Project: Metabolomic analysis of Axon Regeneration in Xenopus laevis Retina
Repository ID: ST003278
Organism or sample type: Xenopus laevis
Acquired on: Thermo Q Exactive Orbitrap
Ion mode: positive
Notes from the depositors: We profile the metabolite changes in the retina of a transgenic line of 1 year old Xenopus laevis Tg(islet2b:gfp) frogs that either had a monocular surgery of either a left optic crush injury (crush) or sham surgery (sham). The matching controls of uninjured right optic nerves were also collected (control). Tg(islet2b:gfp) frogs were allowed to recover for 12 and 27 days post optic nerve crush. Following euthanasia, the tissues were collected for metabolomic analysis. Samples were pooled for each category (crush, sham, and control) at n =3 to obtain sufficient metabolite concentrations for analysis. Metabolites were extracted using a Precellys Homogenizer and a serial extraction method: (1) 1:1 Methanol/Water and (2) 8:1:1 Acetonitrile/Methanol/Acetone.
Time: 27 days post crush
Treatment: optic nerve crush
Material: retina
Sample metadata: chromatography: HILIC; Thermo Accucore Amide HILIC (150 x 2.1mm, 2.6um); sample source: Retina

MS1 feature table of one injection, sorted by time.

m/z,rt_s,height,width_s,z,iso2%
366.2910,163,9.4e5,4,1,35
212.1486,163,9.2e5,4,-,-
437.2342,163,9.2e5,4,1,-
242.2834,163,9.0e5,3,1,-
195.1221,163,9.0e5,5,-,-
387.0858,163,8.9e5,4,-,-
537.3378,163,8.9e5,3,-,-
195.1486,163,8.9e5,4,-,-
453.2080,163,8.6e5,4,-,-
698.4218,163,8.5e5,4,1,31
587.2727,163,8.5e5,5,-,-
258.2782,163,8.5e5,4,-,-
631.2987,163,8.5e5,4,-,-
641.3641,163,8.5e5,5,1,-
153.1382,163,8.4e5,4,-,-
182.1899,163,8.3e5,4,-,-
527.2727,163,7.9e5,4,1,25
277.1041,163,7.8e5,5,-,-
115.1229,163,7.8e5,4,-,-
100.1123,163,7.7e5,3,-,-
449.2856,163,7.7e5,4,-,-
330.3143,163,7.5e5,5,-,-
271.2736,163,7.4e5,4,-,-
173.0780,163,7.3e5,5,-,-
296.2421,163,7.3e5,4,-,-
444.3304,163,7.3e5,3,1,-
472.3616,163,7.3e5,4,-,-
478.2913,163,7.2e5,4,-,-
374.3404,163,7.2e5,4,-,-
495.0890,163,7.1e5,4,-,-
270.3145,163,7.0e5,4,-,-
342.1007,163,7.0e5,5,-,-
481.2602,163,6.8e5,4,-,-
312.3614,163,6.7e5,3,-,-
299.3049,163,6.7e5,4,-,-
338.2596,163,6.6e5,3,-,-
302.2833,163,6.5e5,5,-,-
483.2467,163,6.4e5,5,-,-
71.0820,163,6.4e5,4,-,-
685.3903,163,6.3e5,5,1,-
255.1558,163,6.2e5,4,-,-
91.0544,163,6.0e5,4,-,-
193.1330,163,5.9e5,5,-,-
268.2109,163,5.8e5,3,-,-
114.1277,163,5.7e5,4,-,-
509.2860,163,5.5e5,4,-,-
479.0939,163,5.3e5,5,-,-
416.2839,163,5.2e5,4,-,-
155.1174,163,5.2e5,8,-,-
425.2858,163,5.1e5,5,-,-
752.5126,163,5.0e5,4,-,-
97.0763,163,5.0e5,4,-,-
251.1844,163,4.9e5,4,-,-
511.0839,163,4.8e5,5,-,-
129.1384,163,4.5e5,4,-,-
742.4474,163,4.5e5,4,-,-
101.1075,163,4.5e5,8,-,-
625.3899,163,4.4e5,4,-,-
250.2005,163,4.4e5,5,-,-
729.4155,163,3.9e5,7,-,-
239.1481,163,3.9e5,4,-,-
148.0963,163,3.9e5,5,-,-
524.3144,163,3.8e5,4,-,-
144.1378,163,3.8e5,5,-,-
786.4734,163,3.7e5,4,-,-
326.2525,163,3.6e5,4,-,-
254.2834,163,3.6e5,4,-,-
81.9882,163,3.6e5,5,-,-
506.3224,163,3.4e5,4,-,-
474.2902,163,3.3e5,4,-,-
222.1693,163,3.2e5,5,-,-
340.2568,163,3.1e5,4,-,-
525.2864,163,3.0e5,4,-,-
403.1918,163,2.9e5,5,-,-
417.2075,163,2.9e5,8,-,-
659.3510,163,2.8e5,5,-,-
589.2697,163,2.8e5,7,-,-
276.2680,163,2.7e5,5,-,-
536.3630,163,2.5e5,4,-,-
94.0654,163,2.4e5,5,-,-
328.3197,163,2.4e5,7,-,-
342.2109,163,2.4e5,4,-,-
329.1922,163,2.3e5,5,-,-
434.2652,163,2.3e5,5,-,-
608.3821,163,2.3e5,8,-,-
212.2002,163,2.3e5,4,-,-
796.5383,163,2.2e5,7,-,-
394.3222,163,2.1e5,4,-,-
354.2835,163,2.1e5,4,-,-
550.6264,163,2.1e5,5,-,-
789.2828,164,2.4e5,6,-,-
87.6974,164,2.1e5,4,-,-
87.7006,164,2.0e5,5,-,-
83.0608,169,2.3e6,5,-,-
105.1105,169,6.6e5,3,-,-
87.1001,169,5.0e5,3,-,-
87.0920,169,4.1e5,4,-,-
118.0862,169,2.6e5,5,-,-
81.0451,169,2.3e5,6,-,-
203.1749,169,2.2e5,4,-,-
522.3176,169,2.2e5,4,-,-
312.2886,169,2.1e5,6,-,-
270.2783,169,2.0e5,5,-,-
366.2909,169,2.0e5,5,-,-
352.1813,170,1.8e6,4,1,-
279.0924,170,1.7e6,4,1,-
360.3612,170,1.3e6,4,1,-
113.1073,170,1.2e6,4,-,-
146.1172,170,1.2e6,4,1,-
88.1124,170,1.2e6,4,-,-
318.2911,170,9.6e5,4,1,36
300.3251,170,9.2e5,4,-,-
263.0880,170,8.5e5,4,1,-
344.2267,170,8.4e5,4,1,-
388.2527,170,8.4e5,4,1,-
353.1441,170,8.3e5,4,1,-
233.2005,170,8.2e5,4,1,-
576.4089,170,8.2e5,4,1,5
324.1501,170,8.2e5,4,-,-
432.2789,170,6.8e5,4,1,-
282.3147,170,6.7e5,4,1,-
532.3828,170,6.7e5,4,1,-
125.1072,170,6.6e5,4,-,-
167.1538,170,6.5e5,4,-,-
300.2007,170,5.9e5,4,-,-
305.1560,170,5.6e5,4,1,-
620.4348,170,5.6e5,4,1,9
139.1226,170,4.9e5,4,-,-
337.1452,170,4.9e5,4,-,-
476.3049,170,4.7e5,4,-,-
346.3093,170,4.6e5,4,-,-
328.2318,170,4.4e5,4,1,-
217.1040,170,4.2e5,4,-,-
196.2054,170,4.1e5,4,-,-
349.1820,170,4.1e5,4,1,-
228.2679,170,4.0e5,4,-,-
273.1663,170,4.0e5,4,-,-
393.2080,170,3.8e5,4,-,-
277.1131,170,3.7e5,4,-,-
488.3565,170,3.7e5,4,-,-
261.1300,170,3.6e5,4,-,-
308.2421,170,3.6e5,5,-,-
115.1230,170,3.3e5,5,-,-
318.2781,170,3.2e5,4,-,-
326.3770,170,3.2e5,4,-,-
141.1382,170,3.1e5,4,-,-
610.3697,170,3.1e5,4,1,-
182.1899,170,3.1e5,4,-,-
654.3956,170,3.0e5,4,-,-
664.4606,170,2.9e5,4,1,-
368.4239,170,2.8e5,4,-,-
111.0917,170,2.8e5,4,-,-
331.2078,170,2.7e5,4,-,-
437.2342,170,2.6e5,4,-,-
313.1973,170,2.4e5,4,-,-
708.4869,170,2.3e5,4,-,-
416.2838,170,2.3e5,5,-,-
371.0909,170,2.2e5,4,-,-
299.3047,170,2.2e5,4,-,-
118.1226,170,2.2e5,4,-,-
95.0606,170,2.1e5,5,-,-
285.2891,170,2.0e5,4,-,-
87.6979,171,3.4e5,4,-,-
313.3202,171,3.2e5,5,-,-
270.3146,171,2.2e5,5,-,-
597.3375,171,2.2e5,7,-,-
87.6982,182,2.2e5,12,-,-
182.1899,183,2.3e6,4,-,-
208.1173,183,2.1e6,6,-,-
127.1228,183,2.1e6,6,-,-
371.0910,183,2.0e6,3,-,-
242.2835,183,2.0e6,5,-,-
116.1070,183,2.0e6,3,-,-
270.2783,183,2.0e6,3,-,-
215.1248,183,1.9e6,4,-,-
476.3051,183,1.9e6,4,-,-
81.0452,183,1.9e6,6,-,-
258.2783,183,1.9e6,5,-,-
566.3436,183,1.9e6,4,-,-
664.4608,183,1.8e6,5,-,-
312.2886,183,1.8e6,3,-,-
308.2421,183,1.8e6,5,-,-
488.3565,183,1.8e6,5,-,-
314.3042,183,1.8e6,6,-,-
240.1797,183,1.8e6,3,-,-
296.2937,183,1.8e6,3,-,-
368.4238,183,1.8e6,5,-,-
153.1382,183,1.8e6,5,-,-
299.3049,183,1.7e6,5,-,-
348.3249,183,1.7e6,3,-,-
271.2735,183,1.7e6,5,-,-
97.0763,183,1.6e6,5,-,-
123.0790,183,1.6e6,5,-,-
87.0920,183,1.6e6,4,-,-
493.3119,183,1.5e6,5,-,-
212.1486,183,1.5e6,6,-,-
520.3312,183,1.5e6,5,1,-
144.9818,183,1.5e6,4,-,-
409.1820,183,1.5e6,6,-,-
610.3698,183,1.5e6,4,1,-
366.2910,183,1.4e6,3,-,-
312.3614,183,1.4e6,3,-,-
155.1174,183,1.4e6,5,-,-
193.1331,183,1.4e6,6,-,-
365.1561,183,1.4e6,4,-,-
338.2597,183,1.3e6,3,-,-
173.0780,183,1.3e6,4,-,-
654.3959,183,1.3e6,5,1,-
148.0964,183,1.3e6,3,-,-
270.3145,183,1.3e6,3,-,-
708.4869,183,1.2e6,5,-,-
336.2732,183,1.2e6,3,-,-
437.2342,183,1.2e6,4,-,-
522.3176,183,1.2e6,3,-,-
114.1277,183,1.2e6,3,-,-
296.2421,183,1.2e6,6,-,-
321.1298,183,1.2e6,4,-,-
374.3403,183,1.1e6,5,-,-
342.3355,183,1.1e6,4,-,-
537.3380,183,1.1e6,5,-,-
160.1328,183,1.1e6,4,-,-
330.3144,183,1.1e6,3,-,-
597.3382,183,1.1e6,4,-,-
553.3119,183,1.1e6,4,-,-
641.3642,183,1.0e6,3,-,-
453.2080,183,1.0e6,3,-,-
449.2859,183,1.0e6,4,-,-
101.1075,183,1.0e6,3,-,-
444.3304,183,9.8e5,6,-,-
472.3616,183,9.6e5,3,-,-
527.2730,183,9.6e5,3,-,-
372.2579,183,9.5e5,5,-,-
129.1384,183,9.4e5,6,-,-
302.2834,183,8.9e5,3,-,-
481.2604,183,8.5e5,5,-,-
268.2109,183,8.5e5,3,-,-
698.4216,183,8.3e5,5,-,-
483.2467,183,8.0e5,3,-,-
564.3572,183,8.0e5,3,-,-
581.3640,183,7.8e5,3,-,-
239.1481,183,7.5e5,4,-,-
388.3925,183,6.5e5,3,-,-
516.3880,183,6.3e5,5,-,-
478.2917,183,6.1e5,3,-,-
350.1656,183,6.1e5,6,-,-
416.2839,183,6.0e5,5,-,-
280.2990,183,5.5e5,4,-,-
326.2526,183,5.2e5,5,-,-
511.0838,183,5.1e5,4,-,-
742.4480,183,5.1e5,3,-,-
428.3357,183,5.1e5,4,-,-
536.3637,183,5.0e5,3,-,-
209.2006,183,4.7e5,3,-,-
165.1382,183,4.7e5,4,-,-
354.2836,183,4.4e5,7,-,-
391.1920,183,4.3e5,3,-,-
460.3102,183,4.0e5,5,-,-
340.2567,183,3.7e5,3,-,-
541.2602,183,3.6e5,4,-,-
615.3253,183,3.4e5,5,-,-
439.2205,183,3.2e5,4,-,-
504.3361,183,2.3e5,6,-,-
87.6942,184,8.1e5,5,-,-
87.6929,184,5.0e5,6,-,-
91.8626,184,3.9e5,8,-,-
87.6942,184,3.7e5,6,-,-
87.6919,184,3.0e5,6,-,-
87.6962,184,2.5e5,5,-,-
102.0915,191,7.2e5,4,-,-
88.1124,191,4.3e5,6,-,-
87.6962,192,4.4e5,5,-,-
195.1486,200,2.3e6,3,-,-
118.1226,200,2.3e6,3,-,-
153.1382,200,2.2e6,4,-,-
312.2886,200,2.1e6,3,-,-
368.4239,200,2.1e6,3,-,-
203.1749,200,2.1e6,7,-,-
296.2937,200,2.1e6,5,-,-
371.0910,200,2.0e6,3,-,-
182.1899,200,2.0e6,3,-,-
326.3770,200,2.0e6,3,-,-
488.3564,200,2.0e6,3,1,-
270.2782,200,1.9e6,3,-,-
118.0862,200,1.9e6,3,-,-
348.3249,200,1.9e6,4,-,-
393.2081,200,1.9e6,3,1,-
664.4609,200,1.8e6,3,1,-
95.0606,200,1.8e6,4,-,-
476.3048,200,1.8e6,3,1,-
242.2833,200,1.7e6,3,-,-
196.2054,200,1.7e6,3,-,-
258.2783,200,1.7e6,4,-,-
127.1228,200,1.6e6,3,-,-
97.0762,200,1.6e6,3,-,-
208.1173,200,1.6e6,3,-,-
115.1229,200,1.6e6,4,-,-
155.1174,200,1.5e6,3,-,-
342.3355,200,1.5e6,7,-,-
81.0451,200,1.5e6,3,-,-
378.1967,200,1.5e6,3,-,-
610.3696,200,1.5e6,3,1,24
708.4870,200,1.5e6,3,1,-
308.2421,200,1.5e6,3,1,-
537.3379,200,1.4e6,3,1,-
330.3143,200,1.3e6,7,-,-
597.3377,200,1.3e6,4,-,-
116.1069,200,1.3e6,3,-,-
155.1440,200,1.3e6,7,-,-
338.2597,200,1.3e6,3,-,-
328.2319,200,1.2e6,4,-,-
366.2909,200,1.2e6,3,-,-
270.3145,200,1.2e6,4,-,-
527.2729,200,1.1e6,6,-,-
493.3118,200,1.1e6,3,-,-
123.0789,200,1.1e6,3,-,-
437.2343,200,1.1e6,3,-,-
444.3303,200,1.1e6,3,-,-
312.3614,200,1.1e6,4,-,-
387.0858,200,1.1e6,6,-,-
91.0544,200,1.1e6,5,-,-
71.0820,200,1.0e6,3,-,-
566.3436,200,1.0e6,3,1,48
654.3957,200,1.0e6,3,1,-
101.1075,200,9.9e5,4,-,-
374.3403,200,9.9e5,4,-,-
405.0519,200,9.8e5,3,-,-
114.1277,200,9.5e5,3,-,-
215.1248,200,9.4e5,4,-,-
230.2472,200,9.0e5,3,-,-
522.3176,200,8.6e5,3,-,-
296.2422,200,8.6e5,5,-,-
449.2857,200,8.6e5,4,-,-
481.2604,200,8.6e5,3,-,-
372.2580,200,8.3e5,4,-,-
698.4221,200,8.3e5,4,-,-
581.3639,200,8.2e5,4,-,-
536.3635,200,7.9e5,5,-,-
625.3898,200,7.6e5,3,-,-
129.1384,200,7.5e5,4,-,-
388.3922,200,7.4e5,4,-,-
479.0942,200,7.3e5,6,-,-
361.1450,200,7.2e5,5,-,-
336.2731,200,7.1e5,3,-,-
193.1330,200,7.1e5,3,-,-
158.1536,200,7.0e5,5,-,-
212.1486,200,6.7e5,3,-,-
228.2315,200,6.6e5,4,-,-
240.1799,200,6.2e5,3,-,-
752.5132,200,5.9e5,5,-,-
212.2002,200,5.9e5,4,-,-
251.1846,200,5.8e5,5,-,-
472.3618,200,5.6e5,4,-,-
403.1918,200,5.5e5,7,-,-
416.2841,200,5.5e5,4,-,-
669.4159,200,5.4e5,3,-,-
181.1693,200,5.3e5,4,-,-
155.1538,200,5.2e5,5,-,-
195.1221,200,5.1e5,5,-,-
516.3875,200,5.0e5,6,-,-
389.1761,200,5.0e5,5,-,-
564.3570,200,4.8e5,3,-,-
796.5384,200,4.6e5,7,-,-
478.2910,200,4.6e5,6,-,-
525.2861,200,4.4e5,7,-,-
460.2746,200,4.4e5,5,-,-
417.2074,200,4.3e5,6,-,-
197.2088,200,4.1e5,7,-,-
268.2108,200,4.1e5,7,-,-
209.2007,200,4.1e5,7,-,-
250.2006,200,3.8e5,4,-,-
276.2678,200,3.6e5,6,-,-
474.2901,200,3.6e5,4,-,-
183.1617,200,3.5e5,9,-,-
508.3324,200,3.1e5,7,-,-
354.2838,200,3.1e5,5,-,-
87.6949,200,2.4e5,3,-,-
460.3097,200,2.2e5,4,-,-
520.3312,201,1.0e6,3,-,-
326.2524,201,5.1e5,3,-,-
789.2805,201,5.1e5,6,-,-
600.4659,201,4.1e5,5,-,-
87.6966,201,3.8e5,4,-,-
222.1692,201,3.3e5,6,-,-
490.2852,201,2.9e5,6,-,-
87.6976,201,2.7e5,6,-,-
87.6988,201,2.7e5,6,-,-
91.8626,201,2.5e5,8,-,-
468.3879,201,2.2e5,7,-,-
118.0862,210,2.1e6,4,-,-
314.3042,210,2.1e6,4,-,-
196.2054,210,2.0e6,4,1,-
208.1173,210,2.0e6,4,-,-
105.1104,210,2.0e6,4,-,-
118.1226,210,2.0e6,4,-,-
346.3091,210,2.0e6,4,1,-
261.1300,210,1.9e6,4,-,-
299.3047,210,1.9e6,4,-,-
277.1131,210,1.9e6,4,-,-
344.2267,210,1.9e6,7,1,-
228.2679,210,1.9e6,4,1,-
